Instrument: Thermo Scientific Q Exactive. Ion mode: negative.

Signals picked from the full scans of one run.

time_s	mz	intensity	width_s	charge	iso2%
478	235.073	9.4e4	12	-	-
478	281.108	6.1e4	18	-	-
478	163.082	5.9e4	20	-	-
478	210.041	4.0e4	16	-	-
479	176.984	1.2e5	6	-	-
479	286.891	6.3e4	64	-	-
479	142.996	6.3e4	67	-	-
479	114.936	4.6e4	22	-	-
479	100.986	4.5e4	70	-	-
479	182.923	4.5e4	48	-	-
479	173.957	4.0e4	83	-	-
481	186.104	7.2e4	118	-	-
481	206.950	3.6e4	54	-	-
482	145.971	3.8e4	58	-	-
485	262.929	5.2e4	49	-	-
489	176.984	1.3e5	10	-	-
489	101.981	6.5e4	54	-	-
491	218.006	8.4e4	35	-	-
491	310.935	4.5e4	49	-	-
495	218.000	2.5e5	6	1	-
495	259.113	9.8e4	14	1	-
497	322.089	1.7e5	14	1	-
497	194.046	1.3e5	13	-	-
497	176.984	1.2e5	7	-	-
497	382.110	7.6e4	12	-	-
497	321.081	6.9e4	10	-	-
497	320.026	5.4e4	12	-	-
497	346.050	5.2e4	14	-	-
497	344.071	4.9e4	12	-	-
497	132.046	4.6e4	14	-	-
497	302.060	4.4e4	10	-	-
498	171.114	3.5e5	10	1	-
498	276.062	3.4e5	9	-	-
498	322.077	3.0e5	12	-	-
498	303.081	2.5e5	9	1	-
498	240.085	2.1e5	13	-	-
498	141.070	1.7e5	17	-	-
498	219.101	1.4e5	10	-	-
498	298.044	1.0e5	12	-	-
498	278.059	1.0e5	9	-	-
498	364.124	9.4e4	10	-	-
498	459.196	8.3e4	9	-	-
498	159.066	7.9e4	16	-	-
498	445.200	6.8e4	7	-	-
498	318.029	5.9e4	10	-	-
498	151.061	5.7e4	132	-	-
498	153.103	4.7e4	10	-	-
498	262.067	4.0e4	14	-	-
498	334.021	3.7e4	12	-	-
499	127.001	2.0e5	88	-	-
499	244.100	1.1e5	10	-	-
501	218.001	3.5e5	12	1	-
501	218.207	2.2e5	10	1	-
501	213.186	6.6e4	122	-	-
501	183.005	5.6e4	92	-	-
502	181.073	1.3e5	10	-	-
502	336.136	7.8e4	14	1	-
504	136.863	4.6e4	20	-	-
505	140.964	1.6e5	13	-	-
505	221.067	1.5e5	17	-	-
507	141.071	1.5e5	9	-	-
507	176.984	9.3e4	26	-	-
507	256.996	4.6e4	29	-	-
508	204.971	2.2e5	52	-	-
508	162.960	1.9e5	61	-	-
508	188.939	1.1e5	17	-	-
508	270.943	9.8e4	54	-	-
508	123.989	8.4e4	71	-	-
508	286.974	6.0e4	14	-	-
508	294.904	5.7e4	16	-	-
508	240.964	4.4e4	32	-	-
508	299.006	4.2e4	27	-	-
510	228.932	1.4e5	52	-	-
510	143.991	1.2e5	20	-	-
510	90.971	8.3e4	25	-	-
510	139.015	6.5e4	17	-	-
510	204.913	3.9e4	16	-	-
510	144.975	3.8e4	52	-	-
510	334.897	3.8e4	14	-	-
510	280.957	3.6e4	45	-	-
511	159.015	3.6e4	55	-	-
512	246.981	1.1e5	49	-	-
514	152.996	1.8e5	11	-	-
514	223.020	1.6e5	92	-	-
514	159.066	6.5e4	7	-	-
515	140.964	1.8e5	10	-	-
515	331.029	4.6e4	20	-	-
517	105.989	3.5e5	101	-	-
517	236.971	7.5e4	57	-	-
517	72.008	6.0e4	7	-	-
518	307.068	1.3e5	17	-	-
518	160.062	7.6e4	17	-	-
518	130.066	6.3e4	11	-	-
518	283.023	5.8e4	11	-	-
518	155.071	5.4e4	28	-	-
518	164.101	5.4e4	6	-	-
518	236.953	4.2e4	27	-	-
520	225.065	3.4e5	8	1	-
520	429.155	1.6e5	8	-	-
520	122.033	1.6e5	243	-	-
520	412.126	9.7e4	15	-	-
520	169.087	9.6e4	94	-	-
520	288.060	9.2e4	10	-	-
520	299.071	8.9e4	10	-	-
520	158.939	7.8e4	18	-	-
520	159.093	7.7e4	14	-	-
520	407.173	7.4e4	8	-	-
520	278.001	6.2e4	20	-	-
520	186.056	5.4e4	11	-	-
520	213.015	4.7e4	54	-	-
520	367.089	4.5e4	16	-	-
520	166.014	4.3e4	31	-	-
520	147.031	4.0e4	10	-	-
520	452.118	3.8e4	8	-	-
520	141.056	3.6e4	51	-	-
521	260.060	4.1e5	14	1	-
521	142.066	3.6e5	13	-	-
521	119.050	3.4e5	15	-	-
521	390.144	3.3e5	11	1	-
521	368.162	2.3e5	10	1	-
521	322.061	2.2e5	18	-	-
521	253.033	1.3e5	21	-	-
521	306.084	1.3e5	20	-	-
521	127.897	1.1e5	20	-	-
521	280.013	8.4e4	15	-	-
521	200.048	7.7e4	11	-	-
521	577.205	6.5e4	10	-	-
521	125.036	6.0e4	128	-	-
521	341.032	5.7e4	17	-	-
521	262.023	5.1e4	15	-	-
521	385.071	4.7e4	11	-	-
521	484.103	4.6e4	11	-	-
521	472.146	4.6e4	11	-	-
521	157.006	4.1e4	105	-	-
521	97.029	4.0e4	20	-	-
521	411.141	3.8e4	7	-	-
521	167.107	3.7e4	30	-	-
522	329.151	4.0e5	10	1	-
522	116.035	3.8e5	8	-	-
522	445.092	3.8e5	11	1	33
522	118.066	3.2e5	14	-	-
522	125.899	3.0e5	20	-	-
522	249.049	3.0e5	23	-	-
522	222.030	2.9e5	20	-	-
522	134.866	2.6e5	21	-	-
522	261.041	2.2e5	13	1	28
522	204.080	1.5e5	13	-	-
522	146.061	1.5e5	15	-	-
522	72.009	1.3e5	8	-	-
522	85.029	1.2e5	129	-	-
522	224.027	1.1e5	17	-	-
522	391.126	1.1e5	14	-	-
522	232.069	9.8e4	23	-	-
522	302.107	8.6e4	14	-	-
522	117.054	8.5e4	14	-	-
522	114.936	8.1e4	21	-	-
522	114.020	8.0e4	122	-	-
522	205.050	7.9e4	18	-	-
522	550.149	7.5e4	10	-	-
522	95.025	7.0e4	126	-	-
522	538.193	6.3e4	10	-	-
522	127.040	6.1e4	95	-	-
522	239.059	5.6e4	11	-	-
522	385.109	5.3e4	11	-	-
522	219.077	4.7e4	33	-	-
522	160.936	4.5e4	15	-	-
522	427.119	4.5e4	11	-	-
522	599.186	4.2e4	10	-	-
522	448.102	4.0e4	10	-	-
522	334.152	3.9e4	8	-	-
524	125.900	3.9e5	18	-	-
524	135.971	1.7e5	92	-	-
524	262.049	1.3e5	15	-	-
524	328.078	1.2e5	20	-	-
524	280.050	8.6e4	23	-	-
524	433.136	7.2e4	10	-	-
524	157.077	6.7e4	14	-	-
524	338.037	6.0e4	13	-	-
524	344.027	5.2e4	18	-	-
525	165.007	2.5e5	15	-	-
525	286.067	1.9e5	21	-	-
525	136.863	1.6e5	32	-	-
525	146.988	1.1e5	15	-	-
525	115.921	7.4e4	11	-	-
525	159.066	7.1e4	25	-	-
525	147.947	6.5e4	18	-	-
525	286.089	5.9e4	16	-	-
525	180.067	5.6e4	121	-	-
525	327.995	4.9e4	23	-	-
525	101.040	4.0e4	13	-	-
525	282.008	3.7e4	13	-	-
527	248.054	2.0e5	23	1	-
527	140.963	1.8e5	23	-	-
527	457.097	7.2e4	17	-	-
527	352.039	6.3e4	23	-	-
527	200.174	4.6e4	70	-	-
527	165.056	4.4e4	20	-	-
527	115.007	4.3e4	21	-	-
527	449.084	4.2e4	11	-	-
528	134.865	3.7e5	20	-	-
528	146.046	1.7e5	11	-	-
528	130.060	9.2e4	28	-	-
528	105.979	4.8e4	24	-	-
529	233.057	6.4e4	17	-	-
529	136.862	5.7e4	20	-	-
529	323.064	4.4e4	17	-	-
531	248.973	9.7e4	92	-	-
531	238.040	7.3e4	23	-	-
531	189.070	4.8e4	9	-	-
531	376.001	4.5e4	14	-	-
531	233.064	3.9e4	18	-	-
532	130.051	1.6e5	24	-	-
532	310.029	1.1e5	27	-	-
532	148.952	5.1e4	115	-	-
532	362.054	4.2e4	18	-	-
534	236.992	3.8e4	25	-	-
535	260.083	7.2e4	23	-	-
535	220.996	6.3e4	51	-	-
535	256.996	5.7e4	20	-	-
535	299.006	5.6e4	17	-	-
535	219.007	3.9e4	14	-	-
538	180.926	8.2e4	10	-	-
538	123.989	7.5e4	17	-	-
539	204.971	1.8e5	16	-	-
539	132.982	1.4e5	31	-	-
539	246.981	1.1e5	16	-	-
539	228.932	9.8e4	11	-	-
539	270.943	7.3e4	13	-	-
539	235.974	6.0e4	58	-	-
539	207.078	4.4e4	13	-	-
539	286.974	4.1e4	13	-	-
539	204.913	3.7e4	14	-	-
541	141.070	1.7e5	47	-	-
541	176.984	7.5e4	27	-	-
542	242.078	1.6e5	11	1	-
542	162.056	3.9e4	28	-	-
544	357.109	3.0e5	15	1	-
544	317.148	1.6e5	11	-	-
544	268.122	1.2e5	17	-	-
544	190.109	7.1e4	6	-	-
544	126.020	6.1e4	17	-	-
544	411.107	5.6e4	13	-	-
544	115.004	5.0e4	14	-	-
544	134.024	4.6e4	30	-	-
544	190.026	4.4e4	24	-	-
545	288.077	3.9e5	17	-	-
545	204.055	1.5e5	17	-	-
545	122.022	1.3e5	18	-	-
545	199.056	9.8e4	27	-	-
545	267.233	6.2e4	13	-	-
545	295.166	6.0e4	8	-	-
545	145.098	4.7e4	13	-	-
547	246.066	1.8e5	15	-	-
547	317.102	1.4e5	7	-	-
547	323.157	1.4e5	11	-	-
547	359.150	1.2e5	10	-	-
547	448.196	1.1e5	8	-	-
547	317.140	8.7e4	11	-	-
547	218.093	8.3e4	65	-	-
547	299.138	7.8e4	14	-	-
547	310.042	5.5e4	7	-	-
548	377.123	4.0e5	11	1	35
548	272.099	2.5e5	13	-	-
548	252.083	2.0e5	15	-	-
548	113.061	1.9e5	17	-	-
548	138.988	1.1e5	14	-	-
548	190.043	9.2e4	18	-	-
548	246.028	7.5e4	15	-	-
548	95.976	6.1e4	10	-	-
548	307.047	5.9e4	14	-	-
548	193.096	5.9e4	8	-	-
548	126.056	5.6e4	8	-	-
548	248.057	5.4e4	8	-	-
549	188.046	2.8e5	18	-	-
549	325.184	1.1e5	18	-	-
549	150.002	1.0e5	193	-	-
549	121.014	9.2e4	11	-	-
549	389.128	7.4e4	11	-	-
549	343.173	7.0e4	11	-	-
549	134.973	5.4e4	14	-	-
551	214.070	2.8e5	18	-	-
551	276.044	1.6e5	18	-	-
551	215.065	1.6e5	23	-	-
551	265.075	1.5e5	170	-	-
551	228.064	1.3e5	18	-	-
551	294.094	9.6e4	13	-	-
551	161.036	6.8e4	90	-	-
551	365.167	6.6e4	7	-	-
551	89.051	5.6e4	40	-	-
552	318.055	9.2e4	17	-	-
552	265.148	7.1e4	20	-	-
552	342.016	5.3e4	18	-	-
552	294.011	4.1e4	15	-	-
552	111.009	4.1e4	10	-	-
553	137.024	9.9e4	23	-	-
553	221.093	4.8e4	8	-	-
553	115.921	4.4e4	15	-	-
553	145.041	4.3e4	8	-	-
555	92.928	3.8e5	6	-	-
555	115.040	3.1e5	6	-	-
555	94.925	2.6e5	6	-	-
555	98.967	1.2e5	10	-	-
555	130.061	7.8e4	21	-	-
555	121.944	7.3e4	11	-	-
555	149.047	4.0e4	24	-	-
555	74.962	3.8e4	25	-	-
556	73.029	3.3e5	31	-	-
556	148.952	5.4e4	28	-	-
556	194.046	4.6e4	13	-	-
556	149.055	4.0e4	20	-	-
556	288.155	3.9e4	20	-	-
558	176.984	7.2e4	6	-	-
558	131.071	6.6e4	18	-	-
558	165.019	5.9e4	16	-	-
558	213.015	4.1e4	16	-	-
559	140.963	1.5e5	16	-	-
559	156.965	5.0e4	28	-	-
561	112.986	3.1e5	24	-	-
561	115.071	2.5e5	255	-	-
561	144.111	3.7e4	16	-	-
562	204.913	5.8e4	17	-	-
563	204.971	2.7e5	68	-	-
563	246.981	1.4e5	68	-	-
563	286.974	6.3e4	23	-	-
563	101.981	5.9e4	18	-	-
563	183.005	4.4e4	17	-	-
563	328.985	4.0e4	20	-	-
563	299.006	3.8e4	16	-	-
563	286.891	3.8e4	16	-	-
563	115.007	3.6e4	25	-	-
565	106.041	3.9e5	6	-	-
565	181.009	3.4e5	77	-	-
565	157.098	1.0e5	11	-	-
565	159.015	4.9e4	23	-	-
565	334.896	4.3e4	13	-	-
565	107.036	4.0e4	7	-	-
565	124.052	3.9e4	9	-	-
565	280.957	3.8e4	11	-	-
565	91.030	3.7e4	7	-	-
566	162.960	2.5e5	71	-	-
566	228.932	1.7e5	17	-	-
566	270.943	1.1e5	20	-	-
566	94.005	9.0e4	23	-	-
566	176.984	8.0e4	31	-	-
566	246.898	5.9e4	17	-	-
566	310.935	5.0e4	13	-	-
566	144.975	4.0e4	16	-	-
566	220.945	4.0e4	14	-	-
566	240.964	3.8e4	14	-	-
568	123.989	8.3e4	20	-	-
568	294.904	6.2e4	18	-	-
569	180.926	8.9e4	57	-	-
569	222.937	6.3e4	28	-	-
569	207.945	4.0e4	16	-	-
571	126.905	4.0e5	28	-	-
571	141.071	1.4e5	25	-	-
571	143.991	1.1e5	61	-	-
571	158.939	1.1e5	7	-	-
571	164.139	3.9e4	22	-	-
571	206.950	3.8e4	17	-	-
572	190.051	4.3e4	24	-	-
573	332.145	2.1e5	35	-	-
573	204.055	1.2e5	18	-	-
573	138.988	9.4e4	15	-	-
573	219.078	8.8e4	18	-	-
573	235.072	7.9e4	24	-	-
573	265.148	7.8e4	18	-	-
573	215.129	4.8e4	8	-	-
573	165.056	4.8e4	48	-	-
573	94.951	4.5e4	49	-	-
573	173.118	4.4e4	23	-	-
575	276.044	1.3e5	18	-	-
575	120.017	1.3e5	18	-	-
575	115.921	8.7e4	11	-	-
575	174.056	7.3e4	20	-	-
575	297.153	6.5e4	11	-	-
575	319.097	5.5e4	6	-	-
575	227.075	5.2e4	6	-	-
575	271.228	5.0e4	21	-	-
575	127.989	4.6e4	20	-	-
575	312.038	4.0e4	24	-	-
576	169.098	4.1e5	8	1	-
576	252.083	2.3e5	13	-	-
576	318.055	1.3e5	11	-	-
576	218.103	7.2e4	18	-	-
576	151.061	6.8e4	21	-	-
576	343.173	5.9e4	11	-	-
576	248.057	5.0e4	11	-	-
576	198.075	4.9e4	7	-	-
576	141.056	3.8e4	23	-	-
578	288.077	3.9e5	18	-	-
578	377.123	3.3e5	10	-	-
578	188.046	2.5e5	15	-	-
578	228.064	2.0e5	17	-	-
578	268.122	1.7e5	15	-	-
578	134.866	1.5e5	27	-	-
578	293.176	1.4e5	20	1	-
578	379.118	1.4e5	11	-	-
578	294.094	1.4e5	14	-	-
578	269.249	1.3e5	6	-	-
